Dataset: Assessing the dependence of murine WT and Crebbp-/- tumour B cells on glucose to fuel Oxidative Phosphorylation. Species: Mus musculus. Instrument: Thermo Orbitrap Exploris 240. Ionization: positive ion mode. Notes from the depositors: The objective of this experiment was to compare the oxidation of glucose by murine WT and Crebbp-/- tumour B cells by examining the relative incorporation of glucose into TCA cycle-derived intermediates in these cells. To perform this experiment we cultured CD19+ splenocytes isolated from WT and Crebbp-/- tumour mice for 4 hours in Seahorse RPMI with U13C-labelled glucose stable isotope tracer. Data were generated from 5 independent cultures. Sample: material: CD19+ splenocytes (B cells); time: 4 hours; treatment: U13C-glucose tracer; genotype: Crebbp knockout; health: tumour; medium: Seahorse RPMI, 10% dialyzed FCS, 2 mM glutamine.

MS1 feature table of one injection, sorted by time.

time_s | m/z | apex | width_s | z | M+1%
250 | 267.195 | 5.8e4 | 203 | - | -
251 | 194.085 | 8.2e5 | 13 | - | -
252 | 112.087 | 1.0e6 | 10 | - | -
252 | 103.087 | 8.4e5 | 4 | - | -
252 | 98.071 | 4.9e5 | 4 | - | -
252 | 186.124 | 3.8e5 | 98 | - | -
252 | 97.076 | 7.2e4 | 9 | - | -
253 | 241.216 | 7.8e4 | 186 | - | -
253 | 146.082 | 5.4e4 | 31 | - | -
254 | 262.165 | 1.3e5 | 28 | - | -
254 | 188.201 | 1.9e5 | 20 | - | -
255 | 212.099 | 5.6e5 | 5 | - | -
255 | 164.092 | 1.4e5 | 12 | - | -
255 | 104.107 | 9.6e4 | 6 | - | -
256 | 103.087 | 1.1e6 | 4 | - | -
256 | 98.071 | 4.3e5 | 4 | - | -
256 | 101.071 | 2.5e5 | 4 | - | -
256 | 130.050 | 1.2e5 | 21 | - | -
256 | 329.005 | 8.5e4 | 113 | - | -
256 | 219.098 | 5.2e4 | 14 | - | -
257 | 194.084 | 8.7e5 | 16 | - | -
257 | 196.080 | 6.0e4 | 37 | - | -
257 | 244.090 | 5.5e4 | 14 | - | -
257 | 239.149 | 5.4e4 | 7 | - | -
257 | 212.137 | 5.3e4 | 133 | - | -
257 | 175.133 | 5.2e4 | 78 | - | -
258 | 95.061 | 8.6e5 | 27 | - | -
258 | 343.190 | 2.3e5 | 13 | - | -
258 | 213.101 | 1.1e5 | 50 | - | -
258 | 515.316 | 8.1e4 | 16 | - | -
259 | 240.123 | 5.6e4 | 19 | - | -
260 | 222.108 | 1.8e5 | 16 | - | -
262 | 132.105 | 7.9e4 | 10 | - | -
262 | 238.091 | 5.6e4 | 14 | - | -
263 | 315.301 | 1.1e5 | 181 | - | -
264 | 283.227 | 8.1e4 | 109 | - | -
265 | 221.115 | 2.2e5 | 12 | 1 | 18
265 | 536.140 | 6.2e4 | 10 | - | -
266 | 118.082 | 9.0e4 | 15 | - | -
266 | 148.060 | 6.1e4 | 12 | - | -
267 | 215.094 | 1.2e5 | 8 | - | -
267 | 218.105 | 7.4e4 | 11 | - | -
268 | 162.076 | 4.2e5 | 14 | - | -
268 | 204.114 | 2.1e5 | 9 | - | -
268 | 204.140 | 9.9e4 | 5 | - | -
268 | 204.105 | 8.3e4 | 15 | - | -
269 | 204.116 | 5.7e5 | 17 | - | -
269 | 101.071 | 2.1e5 | 5 | - | -
269 | 124.087 | 1.2e5 | 8 | - | -
269 | 212.139 | 5.5e4 | 36 | - | -
269 | 118.083 | 1.6e5 | 4 | - | -
269 | 204.109 | 1.2e5 | 13 | - | -
269 | 204.161 | 1.1e5 | 6 | - | -
269 | 145.050 | 9.0e4 | 16 | - | -
269 | 179.005 | 8.5e4 | 15 | - | -
269 | 255.232 | 7.0e4 | 27 | - | -
269 | 215.158 | 5.9e4 | 24 | - | -
269 | 102.091 | 5.7e4 | 28 | - | -
269 | 181.134 | 5.2e4 | 84 | - | -
270 | 127.073 | 1.6e5 | 11 | - | -
270 | 406.203 | 5.6e4 | 29 | - | -
270 | 163.079 | 5.4e4 | 11 | - | -
270 | 414.260 | 5.2e4 | 8 | - | -
271 | 186.124 | 4.5e5 | 39 | - | -
271 | 645.127 | 7.5e4 | 100 | - | -
271 | 179.064 | 5.8e4 | 28 | - | -
271 | 258.206 | 5.6e4 | 114 | - | -
271 | 203.085 | 5.3e4 | 111 | - | -
272 | 205.120 | 3.9e5 | 16 | - | -
272 | 102.091 | 7.4e4 | 5 | - | -
272 | 195.138 | 6.4e4 | 71 | - | -
273 | 204.163 | 1.4e5 | 8 | - | -
273 | 253.180 | 5.3e4 | 68 | - | -
274 | 226.994 | 7.8e4 | 34 | - | -
274 | 634.271 | 5.9e4 | 16 | - | -
274 | 197.117 | 5.4e4 | 58 | - | -
274 | 326.160 | 5.2e4 | 21 | - | -
275 | 95.061 | 8.3e5 | 9 | - | -
275 | 204.135 | 1.4e5 | 4 | - | -
275 | 204.081 | 9.8e4 | 12 | - | -
275 | 242.158 | 6.0e4 | 25 | - | -
276 | 194.118 | 9.2e5 | 5 | - | -
276 | 85.028 | 6.4e4 | 20 | - | -
276 | 512.416 | 6.0e4 | 5 | - | -
277 | 189.087 | 1.6e5 | 21 | - | -
277 | 85.076 | 1.6e5 | 4 | - | -
277 | 215.094 | 1.3e5 | 8 | - | -
277 | 394.046 | 8.1e4 | 36 | - | -
277 | 213.185 | 7.4e4 | 45 | - | -
277 | 267.174 | 6.1e4 | 5 | - | -
277 | 202.144 | 5.7e4 | 79 | - | -
278 | 212.089 | 2.8e5 | 45 | - | -
278 | 211.069 | 6.7e4 | 11 | - | -
278 | 210.079 | 6.4e4 | 15 | - | -
278 | 628.117 | 5.2e4 | 23 | - | -
278 | 243.196 | 5.1e4 | 12 | - | -
280 | 118.083 | 5.1e5 | 7 | - | -
280 | 118.068 | 1.1e5 | 11 | - | -
281 | 514.312 | 3.2e5 | 18 | - | -
281 | 343.190 | 2.7e5 | 16 | 1 | 15
